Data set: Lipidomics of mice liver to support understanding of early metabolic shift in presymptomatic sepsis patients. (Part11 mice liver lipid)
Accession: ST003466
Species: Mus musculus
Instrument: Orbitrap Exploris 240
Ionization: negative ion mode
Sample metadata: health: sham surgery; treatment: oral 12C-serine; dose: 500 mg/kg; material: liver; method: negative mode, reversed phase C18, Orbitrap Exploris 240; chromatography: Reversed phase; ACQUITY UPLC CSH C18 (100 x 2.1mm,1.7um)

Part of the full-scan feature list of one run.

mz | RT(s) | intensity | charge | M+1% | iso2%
1370.152 | 822 | 1.2e5 | - | - | -
756.354 | 822 | 1.2e5 | - | - | -
754.357 | 822 | 1.1e5 | - | - | -
565.281 | 822 | 9.5e4 | - | - | -
1214.160 | 823 | 1.2e5 | - | - | -
210.950 | 824 | 4.0e5 | - | - | -
1206.060 | 824 | 2.1e5 | 1 | 111 | 82
733.543 | 824 | 2.1e5 | - | - | -
1205.063 | 824 | 1.7e5 | - | - | -
1252.067 | 824 | 1.0e5 | - | - | -
1065.222 | 824 | 5.4e5 | 1 | 89 | 82
1441.077 | 824 | 1.5e5 | 1 | 71 | -
1369.151 | 824 | 1.4e5 | - | - | -
1296.112 | 824 | 1.2e5 | 1 | 107 | -
805.507 | 824 | 1.0e5 | - | - | -
1439.075 | 824 | 9.7e4 | 1 | 108 | -
608.330 | 824 | 9.1e4 | - | - | -
781.504 | 825 | 1.6e5 | 1 | 65 | -
910.652 | 825 | 1.1e5 | - | - | -
1304.214 | 825 | 1.1e5 | - | - | -
1380.220 | 825 | 1.0e5 | - | - | -
715.572 | 825 | 9.0e4 | - | - | -
1151.188 | 826 | 5.0e5 | - | - | -
964.210 | 826 | 4.4e5 | - | - | -
861.184 | 826 | 2.6e5 | - | - | -
1180.207 | 826 | 2.6e5 | 1 | 53 | -
521.082 | 826 | 2.6e5 | - | - | -
862.184 | 826 | 2.6e5 | 1 | 84 | 38
661.110 | 826 | 1.6e5 | - | - | -
522.083 | 826 | 1.5e5 | 1 | 50 | -
662.110 | 826 | 1.2e5 | - | - | -
1071.170 | 826 | 1.2e5 | - | - | -
1191.098 | 826 | 1.1e5 | - | - | -
395.908 | 826 | 1.0e5 | - | - | -
1042.121 | 826 | 9.4e4 | - | - | -
1189.230 | 826 | 9.4e4 | - | - | -
1392.292 | 826 | 9.0e4 | - | - | -
1339.066 | 826 | 8.9e4 | 1 | 87 | -
1154.190 | 826 | 5.6e5 | 1 | 83 | 59
977.231 | 826 | 3.7e5 | 1 | 67 | 59
709.542 | 826 | 3.0e5 | 1 | 42 | -
1255.111 | 826 | 1.6e5 | 1 | 88 | -
1192.101 | 826 | 1.4e5 | 1 | 88 | 64
566.835 | 826 | 1.1e5 | - | - | -
1427.117 | 826 | 1.0e5 | 1 | 118 | -
570.845 | 826 | 9.9e4 | - | - | -
780.371 | 826 | 9.8e4 | - | - | -
663.109 | 826 | 9.4e4 | - | - | -
530.867 | 826 | 9.4e4 | - | - | -
598.854 | 826 | 8.9e4 | - | - | -
879.124 | 827 | 1.4e5 | - | - | -
708.543 | 827 | 1.1e5 | - | - | -
1254.115 | 827 | 1.0e5 | - | - | -
949.163 | 828 | 3.8e5 | 1 | 91 | 95
877.125 | 828 | 1.7e5 | - | - | -
1075.189 | 828 | 1.2e5 | 1 | 99 | -
677.566 | 828 | 4.2e5 | 1 | 47 | -
1039.215 | 828 | 2.6e5 | 1 | 101 | 102
1077.189 | 828 | 1.4e5 | 1 | 76 | -
1325.108 | 828 | 1.2e5 | 1 | 64 | -
628.544 | 829 | 7.1e5 | 1 | 36 | 35
732.576 | 829 | 7.0e5 | 1 | 44 | -
772.586 | 829 | 2.7e5 | 1 | 43 | -
778.567 | 829 | 1.8e5 | 1 | 57 | -
651.551 | 829 | 1.7e5 | 1 | 44 | -
683.585 | 829 | 1.3e5 | - | - | -
734.549 | 829 | 1.2e5 | - | - | -
706.560 | 830 | 2.7e5 | 1 | 34 | -
1101.254 | 830 | 1.4e5 | 1 | 81 | -
1056.045 | 830 | 9.7e4 | 1 | 96 | 60
1094.220 | 830 | 5.9e5 | - | - | -
844.643 | 830 | 5.3e5 | 1 | 55 | 42
1379.109 | 830 | 3.3e5 | 1 | 118 | -
1114.228 | 830 | 2.3e5 | - | - | -
1121.238 | 830 | 2.2e5 | - | - | -
803.106 | 830 | 1.9e5 | 1 | 77 | -
871.660 | 830 | 1.6e5 | 1 | 69 | -
859.689 | 830 | 1.3e5 | 1 | 61 | -
886.655 | 830 | 1.2e5 | 1 | 58 | -
252.996 | 830 | 1.2e5 | - | - | -
990.646 | 830 | 1.1e5 | 1 | 54 | -
1321.140 | 830 | 1.1e5 | - | - | -
893.157 | 830 | 1.1e5 | - | - | -
568.089 | 830 | 1.0e5 | - | - | -
1174.229 | 830 | 9.8e4 | - | - | -
1125.208 | 830 | 9.7e4 | 1 | 110 | 108
1102.184 | 830 | 9.5e4 | - | - | -
1390.003 | 830 | 9.5e4 | 1 | 62 | 59
922.659 | 831 | 4.3e5 | 1 | 40 | -
1147.093 | 831 | 3.3e5 | 1 | 70 | 42
1145.094 | 831 | 2.4e5 | 1 | 115 | -
1060.242 | 831 | 2.2e5 | 1 | 33 | -
527.447 | 831 | 1.3e5 | - | - | -
798.601 | 831 | 1.0e5 | 1 | 75 | -
964.632 | 831 | 9.1e4 | - | - | -
818.628 | 832 | 4.7e5 | 1 | 42 | 37
896.643 | 832 | 3.3e5 | 1 | 56 | -
1264.140 | 832 | 2.5e5 | 1 | 103 | -
341.049 | 832 | 2.2e5 | - | - | -
1248.222 | 832 | 2.1e5 | 1 | 120 | 103
1247.220 | 832 | 1.6e5 | - | - | -
735.557 | 832 | 9.0e4 | - | - | -
1381.218 | 832 | 8.9e4 | 1 | 64 | -
1266.233 | 832 | 2.5e5 | - | - | -
1267.139 | 832 | 1.2e5 | - | - | -
703.581 | 833 | 6.5e5 | 1 | 44 | -
804.582 | 833 | 2.8e5 | 1 | 71 | -
1186.179 | 833 | 1.1e5 | - | - | -
1303.212 | 833 | 9.2e4 | - | - | -
367.906 | 833 | 9.1e4 | - | - | -
656.558 | 834 | 4.0e5 | - | - | -
1263.141 | 834 | 2.5e5 | - | - | -
1337.195 | 835 | 4.0e5 | 1 | 127 | -
1330.164 | 835 | 3.8e5 | 1 | 70 | 66
446.906 | 835 | 3.7e5 | - | - | -
1340.193 | 835 | 2.9e5 | - | - | -
300.902 | 835 | 1.8e5 | - | - | -
201.071 | 835 | 4.7e5 | - | - | -
514.893 | 835 | 4.4e5 | - | - | -
1260.286 | 835 | 4.3e5 | 1 | 105 | -
952.234 | 835 | 4.2e5 | - | - | -
1038.236 | 835 | 4.1e5 | 1 | 83 | 65
953.233 | 835 | 4.1e5 | - | - | -
203.074 | 835 | 3.8e5 | - | - | -
951.235 | 835 | 3.7e5 | - | - | -
1037.235 | 835 | 3.5e5 | - | - | -
789.144 | 835 | 3.3e5 | 1 | 71 | -
1012.201 | 835 | 2.6e5 | 1 | 95 | 55
815.177 | 835 | 2.3e5 | 1 | 65 | -
1346.224 | 835 | 2.2e5 | 1 | 104 | 101
1272.304 | 835 | 2.2e5 | - | - | -
1011.200 | 835 | 2.1e5 | - | - | -
232.915 | 835 | 2.1e5 | - | - | -
1026.241 | 835 | 2.0e5 | - | - | -
712.838 | 835 | 2.0e5 | - | - | -
227.492 | 835 | 1.9e5 | - | - | -
560.885 | 835 | 1.3e5 | - | - | -
463.896 | 835 | 1.0e5 | - | - | -
1273.306 | 836 | 7.0e5 | 1 | 94 | 98
298.047 | 836 | 5.0e5 | - | - | -
1326.177 | 836 | 4.2e5 | 1 | 94 | -
508.876 | 836 | 2.9e5 | - | - | -
1367.258 | 836 | 2.8e5 | 1 | 95 | 71
1103.253 | 836 | 2.5e5 | - | - | -
1185.189 | 836 | 2.5e5 | - | - | -
299.044 | 836 | 2.3e5 | - | - | -
1360.301 | 836 | 2.2e5 | - | - | -
576.863 | 836 | 2.1e5 | - | - | -
227.496 | 836 | 2.1e5 | - | - | -
372.901 | 836 | 2.0e5 | - | - | -
436.877 | 836 | 1.8e5 | - | - | -
1388.169 | 836 | 1.8e5 | - | - | -
1101.260 | 836 | 1.8e5 | - | - | -
248.900 | 836 | 1.5e5 | - | - | -
1359.299 | 836 | 1.5e5 | - | - | -
935.114 | 836 | 1.5e5 | - | - | -
1350.184 | 836 | 1.4e5 | - | - | -
1375.186 | 836 | 1.4e5 | - | - | -
1183.197 | 836 | 1.4e5 | 1 | 111 | -
805.105 | 836 | 1.3e5 | - | - | -
1181.195 | 836 | 1.3e5 | - | - | -
634.822 | 836 | 1.3e5 | - | - | -
1329.167 | 837 | 5.1e5 | - | - | -
521.082 | 837 | 4.5e5 | 1 | 52 | -
1339.194 | 837 | 3.6e5 | - | - | -
1361.292 | 837 | 3.0e5 | 1 | 122 | 108
723.592 | 837 | 2.1e5 | - | - | -
981.650 | 837 | 1.9e5 | - | - | -
370.886 | 837 | 9.7e4 | - | - | -
1203.173 | 837 | 5.4e5 | 1 | 85 | 105
913.662 | 837 | 2.8e5 | 1 | 63 | -
1336.197 | 837 | 2.5e5 | - | - | -
530.866 | 837 | 1.1e5 | - | - | -
835.646 | 837 | 9.1e4 | - | - | -
1280.100 | 839 | 4.0e5 | - | - | -
1277.101 | 839 | 4.0e5 | - | - | -
1194.160 | 839 | 2.2e5 | 1 | 85 | 82
1282.099 | 839 | 1.6e5 | - | - | -
259.934 | 839 | 1.3e5 | - | - | -
1379.228 | 839 | 9.6e4 | - | - | -
1278.101 | 839 | 5.3e5 | - | - | -
1381.218 | 839 | 9.9e4 | - | - | -
1179.178 | 840 | 3.7e5 | - | - | -
1161.164 | 841 | 4.9e5 | 1 | 53 | 20
507.121 | 841 | 4.2e5 | 1 | 41 | 28
1235.254 | 841 | 1.9e5 | 1 | 51 | -
1319.144 | 841 | 1.5e5 | 1 | 111 | 108
1039.232 | 841 | 1.4e5 | - | - | -
1233.264 | 841 | 1.3e5 | 1 | 111 | -
1216.230 | 841 | 1.2e5 | 1 | 80 | -
1245.144 | 841 | 1.1e5 | 1 | 109 | 99
1125.208 | 842 | 6.2e5 | 1 | 92 | 93
1120.241 | 842 | 4.3e5 | 1 | 57 | 31
995.077 | 842 | 2.0e5 | 1 | 62 | 71
1146.132 | 842 | 1.4e5 | 1 | 69 | -
1144.133 | 842 | 1.1e5 | 1 | 97 | -
1114.228 | 843 | 3.3e5 | - | - | -
637.589 | 843 | 1.9e5 | 1 | 44 | -
789.144 | 843 | 4.1e5 | 1 | 62 | 45
1207.260 | 843 | 3.1e5 | 1 | 71 | -
493.242 | 845 | 2.5e5 | 1 | 33 | -
710.630 | 845 | 1.5e5 | 1 | 39 | -
720.372 | 845 | 1.2e5 | - | - | -
700.601 | 845 | 1.1e5 | 1 | 43 | -
695.594 | 846 | 5.5e5 | 1 | 40 | 10
746.591 | 846 | 2.7e5 | 1 | 48 | -
691.581 | 846 | 2.5e5 | 1 | 41 | -
1151.191 | 847 | 4.6e5 | 1 | 103 | -
1185.177 | 847 | 2.3e5 | 1 | 113 | 97
1180.198 | 847 | 1.4e5 | 1 | 63 | 41
792.581 | 847 | 1.2e5 | - | - | -
935.111 | 847 | 9.2e4 | 1 | 86 | 84
652.589 | 847 | 6.0e5 | 1 | 42 | -
1153.188 | 847 | 6.0e5 | 1 | 87 | 64
1229.205 | 847 | 4.3e5 | 1 | 111 | 97
1139.241 | 847 | 3.5e5 | 1 | 110 | -
642.560 | 847 | 3.2e5 | 1 | 40 | 37
346.018 | 847 | 1.3e5 | - | - | -
1422.180 | 847 | 1.2e5 | - | - | -
1373.177 | 847 | 1.1e5 | 1 | 65 | 53
720.576 | 847 | 9.4e4 | 1 | 46 | -
1150.139 | 848 | 1.0e5 | - | - | -
256.955 | 849 | 2.4e5 | - | - | -
842.672 | 849 | 1.5e5 | 1 | 57 | -
995.077 | 849 | 1.2e5 | - | - | -
327.921 | 849 | 9.2e4 | - | - | -
1243.238 | 849 | 2.8e5 | 1 | 84 | 70
1241.234 | 849 | 2.3e5 | 1 | 85 | -
521.083 | 849 | 1.7e5 | 1 | 45 | -
996.079 | 849 | 1.2e5 | - | - | -
1285.194 | 849 | 1.1e5 | - | - | -
1364.202 | 849 | 1.0e5 | - | - | -
1306.208 | 849 | 9.2e4 | - | - | -
1361.211 | 850 | 9.9e4 | 1 | 104 | -
1145.205 | 851 | 1.1e5 | - | - | -
1401.184 | 851 | 3.3e5 | - | - | -
1147.095 | 851 | 2.4e5 | 1 | 66 | 36
1100.197 | 851 | 2.2e5 | - | - | -
1145.096 | 851 | 1.9e5 | 1 | 80 | -
644.851 | 851 | 1.7e5 | - | - | -
566.835 | 851 | 9.5e4 | - | - | -
745.138 | 852 | 6.5e5 | 1 | 41 | 19
1347.325 | 852 | 5.6e5 | 1 | 119 | -
1402.182 | 852 | 4.7e5 | 1 | 74 | 69
1334.304 | 852 | 3.5e5 | 1 | 118 | -
1191.235 | 852 | 3.3e5 | 1 | 75 | 56
1435.312 | 852 | 3.2e5 | 1 | 92 | 91
1353.192 | 852 | 3.2e5 | 1 | 96 | 105
298.047 | 852 | 3.1e5 | - | - | -
1357.187 | 852 | 2.5e5 | - | - | -
1322.535 | 852 | 2.4e5 | 1 | 94 | -
1442.278 | 852 | 2.3e5 | 1 | 73 | 84
201.071 | 852 | 2.1e5 | - | - | -
1357.306 | 852 | 1.8e5 | - | - | -
393.171 | 852 | 1.6e5 | - | - | -
876.146 | 852 | 1.6e5 | 1 | 86 | -
1099.272 | 852 | 1.6e5 | - | - | -
1055.246 | 852 | 1.6e5 | 1 | 89 | -
1416.152 | 852 | 1.5e5 | - | - | -
1426.184 | 852 | 1.5e5 | - | - | -
1428.121 | 852 | 1.3e5 | 1 | 92 | 101
1462.209 | 852 | 1.2e5 | - | - | -
498.847 | 852 | 1.2e5 | - | - | -
227.494 | 852 | 1.1e5 | - | - | -
598.854 | 852 | 1.1e5 | - | - | -
1440.193 | 852 | 1.1e5 | - | - | -
492.898 | 852 | 9.9e4 | - | - | -
1365.297 | 852 | 9.2e4 | - | - | -
240.059 | 853 | 6.7e5 | 1 | 12 | -
241.056 | 853 | 5.5e5 | - | - | -
1025.250 | 853 | 4.2e5 | 1 | 93 | 72
203.087 | 853 | 4.0e5 | - | - | -
1410.215 | 853 | 2.9e5 | 1 | 109 | -
299.044 | 853 | 2.5e5 | - | - | -
789.145 | 853 | 2.4e5 | 1 | 75 | -
1101.270 | 853 | 2.3e5 | - | - | -
1057.244 | 853 | 2.1e5 | 1 | 72 | -
1100.273 | 853 | 2.1e5 | - | - | -
203.074 | 853 | 1.9e5 | - | - | -
1420.239 | 853 | 1.8e5 | 1 | 91 | 96
1433.320 | 853 | 1.7e5 | 1 | 92 | -
1327.216 | 853 | 1.3e5 | 1 | 91 | -
989.648 | 853 | 1.2e5 | - | - | -
1315.197 | 853 | 1.1e5 | - | - | -
316.887 | 853 | 1.1e5 | - | - | -
628.874 | 853 | 8.9e4 | - | - | -
918.653 | 853 | 8.9e4 | - | - | -
927.678 | 853 | 6.4e5 | 1 | 51 | 18
1265.228 | 853 | 2.6e5 | 1 | 106 | -
1400.186 | 853 | 1.9e5 | - | - | -
445.084 | 853 | 1.7e5 | - | - | -
1131.262 | 853 | 1.5e5 | - | - | -
1129.264 | 853 | 1.4e5 | 1 | 94 | -
507.121 | 853 | 9.9e4 | - | - | -
995.665 | 854 | 3.1e5 | 1 | 52 | -
1063.652 | 854 | 1.8e5 | - | - | -
461.116 | 854 | 1.7e5 | - | - | -
849.662 | 854 | 1.7e5 | - | - | -
1441.281 | 854 | 1.5e5 | - | - | -
254.917 | 854 | 1.4e5 | - | - | -
1057.636 | 854 | 1.2e5 | - | - | -
1463.196 | 854 | 9.8e4 | - | - | -
893.155 | 854 | 1.7e5 | - | - | -
685.543 | 855 | 2.7e5 | 1 | 48 | -
493.242 | 856 | 3.2e5 | - | - | -
1361.210 | 856 | 2.5e5 | - | - | -
757.505 | 856 | 2.4e5 | 1 | 39 | -
894.156 | 856 | 1.8e5 | 1 | 79 | 43
1366.197 | 856 | 9.6e4 | - | - | -
803.106 | 857 | 1.0e5 | 1 | 71 | 51
1268.182 | 858 | 1.6e5 | 1 | 97 | 82
1276.218 | 859 | 1.0e5 | 1 | 104 | -
1308.276 | 860 | 1.5e5 | 1 | 102 | 61
1307.275 | 860 | 1.1e5 | - | - | -
1367.158 | 861 | 1.8e5 | - | - | -
1375.260 | 861 | 1.3e5 | 1 | 83 | 71
762.580 | 862 | 4.5e5 | 1 | 70 | 19
646.611 | 862 | 2.1e5 | - | - | -
1397.235 | 862 | 2.0e5 | 1 | 133 | -
1371.167 | 862 | 2.0e5 | 1 | 86 | 48
791.536 | 862 | 1.7e5 | 1 | 80 | -
786.629 | 862 | 1.3e5 | 1 | 70 | -
726.539 | 862 | 1.2e5 | - | - | -
1414.156 | 862 | 1.2e5 | 1 | 135 | -
1330.211 | 862 | 3.9e5 | 1 | 87 | 69
1356.190 | 862 | 2.9e5 | - | - | -
771.478 | 862 | 2.6e5 | 1 | 55 | 70
781.507 | 862 | 2.4e5 | 1 | 44 | 43
718.616 | 862 | 2.2e5 | 1 | 45 | -
341.049 | 862 | 2.1e5 | - | - | -
203.074 | 862 | 1.3e5 | - | - | -
252.996 | 862 | 1.3e5 | - | - | -
1358.187 | 862 | 1.2e5 | 1 | 41 | -
494.244 | 862 | 1.2e5 | - | - | -
750.579 | 862 | 8.9e4 | - | - | -
812.564 | 862 | 8.9e4 | - | - | -
1311.188 | 863 | 3.3e5 | 1 | 66 | 44
203.087 | 863 | 2.8e5 | - | - | -
201.071 | 863 | 1.6e5 | - | - | -
346.018 | 863 | 1.4e5 | - | - | -
728.537 | 863 | 1.3e5 | 1 | 49 | -
744.582 | 863 | 1.2e5 | - | - | -
679.582 | 864 | 6.4e5 | 1 | 44 | 12
856.688 | 864 | 2.9e5 | 1 | 51 | -
780.581 | 864 | 2.9e5 | 1 | 52 | -
1421.177 | 864 | 2.9e5 | 1 | 112 | -
1460.205 | 864 | 2.4e5 | - | - | -
1368.156 | 864 | 2.2e5 | - | - | -
1306.204 | 864 | 2.1e5 | - | - | -
1366.180 | 864 | 1.1e5 | - | - | -
924.676 | 864 | 1.0e5 | - | - | -
607.328 | 864 | 9.9e4 | - | - | -
1302.244 | 864 | 1.9e5 | 1 | 121 | -
736.563 | 864 | 1.5e5 | - | - | -
846.659 | 864 | 9.9e4 | - | - | -
1343.161 | 865 | 1.4e5 | 1 | 128 | -
1301.244 | 865 | 1.4e5 | - | - | -
1224.228 | 865 | 1.4e5 | 1 | 116 | -
1223.227 | 865 | 1.1e5 | - | - | -
1457.204 | 866 | 1.8e5 | 1 | 125 | -
1239.144 | 866 | 9.6e4 | - | - | -
378.918 | 866 | 5.9e5 | - | - | -
1188.250 | 866 | 4.2e5 | 1 | 103 | 85
1097.200 | 866 | 3.8e5 | 1 | 95 | 100
1187.252 | 866 | 3.1e5 | - | - | -
582.880 | 866 | 2.7e5 | - | - | -
1369.154 | 866 | 2.1e5 | 1 | 105 | -
299.044 | 866 | 1.5e5 | - | - | -
1484.232 | 866 | 1.3e5 | - | - | -
718.854 | 866 | 1.3e5 | - | - | -
640.839 | 866 | 1.2e5 | - | - | -
1495.261 | 866 | 1.0e5 | 1 | 94 | -
1102.194 | 866 | 1.0e5 | 1 | 51 | -
240.059 | 867 | 5.1e5 | - | - | -
241.056 | 867 | 4.5e5 | - | - | -
1421.344 | 867 | 4.5e5 | 1 | 87 | 91
1409.325 | 867 | 4.2e5 | 1 | 122 | 87
387.097 | 867 | 4.1e5 | 1 | 29 | -
1476.206 | 867 | 3.1e5 | 1 | 92 | 84
965.194 | 867 | 3.0e5 | 1 | 94 | 88
1099.273 | 867 | 2.5e5 | 1 | 91 | 107
1486.232 | 867 | 2.5e5 | 1 | 76 | 74
298.047 | 867 | 2.4e5 | - | - | -
875.145 | 867 | 2.3e5 | 1 | 49 | -
1461.205 | 867 | 1.8e5 | - | - | -
424.911 | 867 | 1.3e5 | - | - | -
1174.292 | 867 | 1.3e5 | 1 | 102 | 79
734.828 | 867 | 1.1e5 | - | - | -
560.886 | 867 | 1.0e5 | - | - | -
1224.134 | 867 | 9.0e4 | - | - | -
1408.325 | 868 | 2.8e5 | - | - | -
1234.257 | 868 | 2.7e5 | 1 | 113 | 76
1459.203 | 868 | 2.7e5 | - | - | -
650.868 | 868 | 1.9e5 | - | - | -
1479.199 | 868 | 1.8e5 | 1 | 63 | -
504.864 | 868 | 1.5e5 | - | - | -
572.852 | 868 | 1.5e5 | - | - | -
1474.206 | 868 | 1.5e5 | 1 | 123 | -
666.841 | 868 | 1.2e5 | - | - | -
322.904 | 868 | 9.8e4 | - | - | -
